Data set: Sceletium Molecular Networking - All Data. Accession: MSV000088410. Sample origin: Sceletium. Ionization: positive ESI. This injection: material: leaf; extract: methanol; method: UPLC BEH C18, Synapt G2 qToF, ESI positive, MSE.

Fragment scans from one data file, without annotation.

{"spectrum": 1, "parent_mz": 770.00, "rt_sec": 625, "m_z": [109.099,119.087,121.101,147.117,159.117,161.133,185.135,262.254,263.257,280.266,337.282,516.479,517.464,517.487,518.485,533.259,534.259,534.488,535.495,564.300,593.276,594.276,613.478,682.638,683.634,684.661,696.542,697.544,698.548,714.552,715.556,716.547,716.573,736.535,737.540,752.504], "intensity": [42,47,38,61,41,74,71,317,96,59,47,228,38,45,41,114,48,565,146,41,130,45,50,38,41,46,1000,492,123,620,263,47,42,161,90,100]}

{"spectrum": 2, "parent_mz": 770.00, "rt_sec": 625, "m_z": [95.088,107.086,109.102,145.101,147.117,149.131,159.117,175.149,201.167,262.254,263.256,283.263,335.263,504.477,516.475,517.481,518.494,533.257,534.486,535.471,535.494,552.500,553.502,564.288,593.280,594.277,628.368,696.454,696.541,697.543,698.549,714.552,715.557,716.552,736.537,752.504], "intensity": [43,37,46,38,49,50,55,37,37,332,90,49,38,50,233,80,55,103,421,45,194,73,38,51,118,41,37,50,1000,471,98,653,325,86,166,72]}

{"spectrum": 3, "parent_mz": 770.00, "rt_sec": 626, "m_z": [95.087,107.084,119.087,121.103,133.103,135.115,145.102,173.135,199.146,213.161,245.230,255.204,262.255,263.258,516.480,517.478,518.502,533.259,534.488,535.494,552.488,564.292,592.268,593.279,594.294,696.479,696.542,697.546,698.551,710.656,714.555,715.556,716.562,736.535,737.539,752.504], "intensity": [46,42,39,40,34,34,64,50,34,48,46,33,345,94,201,73,58,86,552,155,47,54,53,127,44,62,1000,504,121,31,741,293,86,204,88,87]}

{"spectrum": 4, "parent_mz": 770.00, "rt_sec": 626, "m_z": [105.072,119.087,123.115,135.120,147.118,159.116,161.134,175.147,215.176,262.254,263.251,269.245,280.266,335.258,516.477,517.483,533.252,534.490,535.494,552.497,593.274,594.286,682.638,684.635,696.463,696.540,697.545,698.548,714.553,715.559,716.566,736.535,737.531,752.509,753.524,754.514], "intensity": [43,67,39,37,38,38,33,40,38,375,44,34,45,56,280,39,82,444,147,36,91,45,34,34,37,1000,456,119,745,299,48,143,90,111,55,33]}

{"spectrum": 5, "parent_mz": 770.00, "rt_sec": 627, "m_z": [95.085,123.120,133.104,135.114,145.101,147.116,161.128,165.089,213.165,262.256,263.257,395.364,516.481,517.469,533.259,534.491,535.496,536.509,552.500,564.291,592.265,593.273,594.283,609.457,628.372,696.544,697.547,698.550,698.654,714.553,715.558,716.557,736.533,737.538,752.508,753.519], "intensity": [52,44,42,30,31,52,39,35,36,332,82,30,210,62,56,543,150,57,95,52,39,146,44,31,35,1000,356,130,52,695,289,116,129,62,88,50]}

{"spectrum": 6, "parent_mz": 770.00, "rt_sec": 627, "m_z": [107.085,109.104,124.085,135.117,147.119,189.164,191.179,262.253,263.258,282.277,313.275,335.264,516.478,517.482,518.490,533.235,533.258,534.253,534.489,535.493,552.501,564.292,575.497,592.267,593.271,682.641,684.653,696.542,697.545,698.555,714.551,715.557,716.562,736.532,737.532,752.509], "intensity": [50,63,34,62,31,44,43,340,92,39,34,33,230,77,39,29,135,39,485,189,58,45,33,54,127,38,79,1000,471,120,668,333,82,181,54,98]}

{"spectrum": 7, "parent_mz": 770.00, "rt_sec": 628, "m_z": [107.086,133.099,171.114,185.128,250.251,262.253,263.256,269.219,280.267,335.256,516.476,516.496,517.483,518.488,533.257,534.255,534.486,535.496,564.285,593.276,594.274,613.483,628.367,656.618,684.635,696.466,696.541,697.543,698.547,714.554,715.555,716.557,736.536,737.536,752.517,753.521], "intensity": [54,39,57,42,58,436,89,38,40,39,180,62,118,71,102,44,485,161,61,135,49,73,43,38,42,39,1000,497,105,720,308,115,172,79,57,37]}

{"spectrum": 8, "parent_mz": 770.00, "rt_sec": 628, "m_z": [105.069,121.101,145.103,149.132,161.133,175.149,199.148,201.166,262.254,263.265,280.266,283.261,516.482,517.489,518.487,519.494,533.250,534.489,535.495,552.491,564.286,592.258,593.276,611.468,614.492,682.643,696.540,697.491,697.548,698.548,714.552,715.556,716.559,736.540,737.539,752.514], "intensity": [54,48,39,37,41,48,38,57,239,55,45,42,187,53,37,51,91,363,160,66,78,43,117,50,41,42,1000,39,361,110,569,205,87,102,55,88]}

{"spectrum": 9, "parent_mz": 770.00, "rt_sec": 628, "m_z": [109.104,119.090,121.103,133.101,145.103,149.135,187.149,201.163,262.253,263.257,283.253,313.276,335.256,516.478,517.483,533.257,534.493,535.492,536.496,551.501,552.501,553.498,593.277,594.281,613.479,682.642,696.457,696.543,697.544,698.549,714.550,715.557,716.552,736.538,737.551,752.513], "intensity": [73,70,68,68,67,75,62,86,412,59,59,73,76,324,142,127,501,140,69,64,70,59,195,117,111,63,60,1000,548,159,926,365,117,207,141,76]}

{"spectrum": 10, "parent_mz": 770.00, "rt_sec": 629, "m_z": [95.086,119.089,121.101,125.094,133.100,159.119,250.254,262.253,263.257,283.264,313.282,397.375,504.476,516.479,517.486,533.246,534.259,534.489,535.495,536.502,552.508,564.286,592.276,593.278,613.493,614.486,684.656,696.540,697.547,698.550,714.552,715.558,716.555,736.532,737.553,752.511], "intensity": [60,55,52,49,83,90,57,297,55,69,64,51,62,303,83,70,55,580,230,49,54,90,65,159,94,57,62,1000,481,93,814,303,82,96,74,50]}

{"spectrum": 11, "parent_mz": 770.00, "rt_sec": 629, "m_z": [109.102,133.102,145.102,147.117,161.131,177.162,250.253,262.253,263.255,280.265,283.267,335.257,516.479,517.483,533.258,534.489,535.492,552.503,564.283,593.275,594.275,595.457,614.482,654.608,656.611,682.638,684.647,696.539,697.545,698.546,714.552,715.557,716.553,736.527,737.531,752.508], "intensity": [68,74,53,53,76,73,51,431,89,66,61,80,155,74,122,495,213,80,95,145,79,49,72,53,51,53,80,1000,490,129,639,315,99,113,95,60]}

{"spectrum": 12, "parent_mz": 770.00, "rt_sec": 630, "m_z": [119.085,149.134,161.133,173.136,187.152,262.254,263.259,282.280,283.265,335.260,516.476,517.484,518.488,533.254,534.491,535.494,552.502,564.268,564.298,593.284,594.286,613.481,682.637,684.621,684.655,696.431,696.541,697.547,698.542,714.551,715.556,716.563,736.534,737.557,752.508,753.518], "intensity": [49,61,55,44,49,271,52,46,53,126,205,92,51,125,362,154,82,49,64,142,54,52,46,62,66,50,1000,359,134,531,344,74,91,48,46,47]}
